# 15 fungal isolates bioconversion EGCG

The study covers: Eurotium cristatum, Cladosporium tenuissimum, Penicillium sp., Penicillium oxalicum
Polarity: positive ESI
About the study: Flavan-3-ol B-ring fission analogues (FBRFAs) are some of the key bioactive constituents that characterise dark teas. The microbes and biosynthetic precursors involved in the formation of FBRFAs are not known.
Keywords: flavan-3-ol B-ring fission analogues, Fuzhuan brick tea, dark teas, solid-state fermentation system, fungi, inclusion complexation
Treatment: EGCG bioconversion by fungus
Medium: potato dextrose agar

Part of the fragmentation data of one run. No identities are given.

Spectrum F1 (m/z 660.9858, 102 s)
strong (>30%): 660.979
medium (5-30%): 122.926

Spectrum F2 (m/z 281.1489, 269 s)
strong (>30%): 134.060 281.150
medium (5-30%): 107.049 133.064 136.060 147.047 148.078 162.041 235.142
weak (<5%): 176.064

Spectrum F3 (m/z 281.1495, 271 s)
strong (>30%): 281.150
medium (5-30%): 107.048 134.058 147.041 235.141
weak (<5%): 133.064 135.060 136.059 176.063

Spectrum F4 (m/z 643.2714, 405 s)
strong (>30%): 643.272
medium (5-30%): 145.094 173.091 261.151 309.126 311.137 355.124 383.118 386.171 471.179

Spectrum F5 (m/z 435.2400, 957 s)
strong (>30%): 155.065 197.081 435.234
medium (5-30%): 111.079 121.099 123.084 125.092 177.122 198.081 199.097

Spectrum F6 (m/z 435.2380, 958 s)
strong (>30%): 197.079 435.235
medium (5-30%): 109.062 111.079 121.104 151.109 155.068 198.084 221.154 417.226

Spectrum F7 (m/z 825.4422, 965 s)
strong (>30%): 825.441
medium (5-30%): 127.085 256.224 309.122 309.252 327.263 355.128 383.122 425.309 443.320

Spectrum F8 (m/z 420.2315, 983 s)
strong (>30%): 355.127 383.121
medium (5-30%): 127.087 256.097 264.095 270.241 309.120 311.134 323.260 384.125

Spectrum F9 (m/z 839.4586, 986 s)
strong (>30%): 839.460
medium (5-30%): 243.141 270.241 309.121 323.266 341.276 355.125 383.120 439.324 457.341

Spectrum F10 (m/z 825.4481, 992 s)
strong (>30%): 284.222 825.445
medium (5-30%): 256.226 266.207 285.223 383.118 414.166 443.325
weak (<5%): 355.125 542.232

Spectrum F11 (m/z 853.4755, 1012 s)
strong (>30%): 853.469
medium (5-30%): 243.142 284.260 309.118 337.276 355.129 355.294 383.128 453.349 471.354

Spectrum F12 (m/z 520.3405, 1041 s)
strong (>30%): 184.071 520.342
medium (5-30%): 86.095 124.998
weak (<5%): 104.105 185.074 186.080

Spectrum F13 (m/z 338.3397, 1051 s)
strong (>30%): 338.338
medium (5-30%): 142.122 226.218 321.309
weak (<5%): 97.104 109.098 282.284 303.310 322.325

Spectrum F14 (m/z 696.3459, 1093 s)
strong (>30%): 637.309
medium (5-30%): 147.115 337.021 393.084 525.183 581.240 582.248 638.309 639.312 696.346

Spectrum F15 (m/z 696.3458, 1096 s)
strong (>30%): 637.310 638.310
medium (5-30%): 147.114 337.025 393.087 525.182 581.243 582.247 639.318 696.346

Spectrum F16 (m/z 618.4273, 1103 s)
strong (>30%): 618.418
medium (5-30%): 205.105 331.945 455.997 475.981

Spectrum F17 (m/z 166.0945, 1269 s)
strong (>30%): 124.087 166.095
medium (5-30%): 83.059 125.086

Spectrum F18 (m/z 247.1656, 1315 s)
strong (>30%): 124.086 247.166
medium (5-30%): 83.063 107.058 125.090 148.085
weak (<5%): 165.108 207.149
